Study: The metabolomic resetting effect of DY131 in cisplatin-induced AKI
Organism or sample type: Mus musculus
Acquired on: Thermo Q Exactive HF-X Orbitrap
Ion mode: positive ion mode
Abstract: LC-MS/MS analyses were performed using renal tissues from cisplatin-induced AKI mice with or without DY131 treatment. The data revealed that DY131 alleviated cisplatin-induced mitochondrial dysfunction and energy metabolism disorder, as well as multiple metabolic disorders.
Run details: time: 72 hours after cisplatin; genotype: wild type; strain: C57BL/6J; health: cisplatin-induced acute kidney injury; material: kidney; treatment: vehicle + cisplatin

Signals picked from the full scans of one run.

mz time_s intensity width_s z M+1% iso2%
128.1 456 5.3e5 71 - - -
136.1 462 2.4e6 46 - - -
156.1 462 2.3e6 9 - - -
246.1 462 5.5e5 4 - - -
247.1 464 7.1e6 8 1 10 1
489.1 464 2.2e6 4 1 16 -
345.1 464 1.6e6 6 1 10 -
180.1 464 1.2e6 4 - - -
156.1 465 2.6e6 10 - - -
170.1 465 1.9e6 18 - - -
137.0 468 2.0e6 6 - - -
349.1 468 1.4e6 5 1 11 -
122.1 470 4.8e5 40 - - -
237.1 470 4.5e5 18 1 12 -
277.1 471 8.5e5 4 1 10 -
136.1 472 1.8e6 26 - - -
284.1 472 4.8e5 6 1 8 9
112.1 477 9.5e5 7 - - -
192.0 477 5.1e5 5 1 7 -
324.1 478 6.9e5 5 1 10 -
242.0 479 4.5e5 5 - - -
234.1 481 8.4e5 6 1 10 -
277.1 483 7.0e6 4 1 10 2
137.0 483 1.0e6 7 - - -
248.1 483 6.2e5 6 1 20 -
142.0 484 9.9e6 7 1 2 -
283.0 484 5.8e5 6 - - -
223.1 487 1.3e6 7 1 9 -
112.1 487 8.2e5 7 - - -
305.1 487 4.5e5 5 1 12 -
291.1 490 6.3e5 6 - - -
247.1 492 4.3e6 7 1 10 -
286.1 496 5.9e5 12 - - -
104.1 496 5.6e5 21 - - -
184.1 497 1.4e8 8 1 5 1
262.0 497 4.7e6 11 1 5 3
367.1 497 3.5e6 6 1 11 -
125.0 497 9.4e5 8 - - -
206.1 497 8.4e5 8 - - -
86.1 497 5.8e5 8 - - -
203.1 511 1.0e6 8 1 8 -
234.1 517 4.6e5 5 1 10 -
242.6 526 2.4e6 5 1 4 -
243.1 526 6.1e5 5 - - -
175.1 529 9.6e6 12 1 6 -
122.1 536 6.7e5 34 - - -
156.1 537 1.3e6 53 - - -
147.1 537 3.3e6 8 1 6 -
130.1 537 1.4e6 9 1 6 -
84.1 537 5.4e5 9 - - -
189.2 540 7.3e6 8 1 8 -
260.2 541 4.4e5 5 1 16 -
161.1 547 5.5e5 7 - - -
246.2 548 6.9e6 5 1 11 1
357.2 552 6.0e5 6 1 20 -
184.1 584 7.0e5 12 - - -
208.2 597 4.7e5 100 1 24 7
226.2 598 7.0e5 69 1 13 -
169.1 598 5.9e5 93 - - -
87.1 667 4.8e5 28 - - -
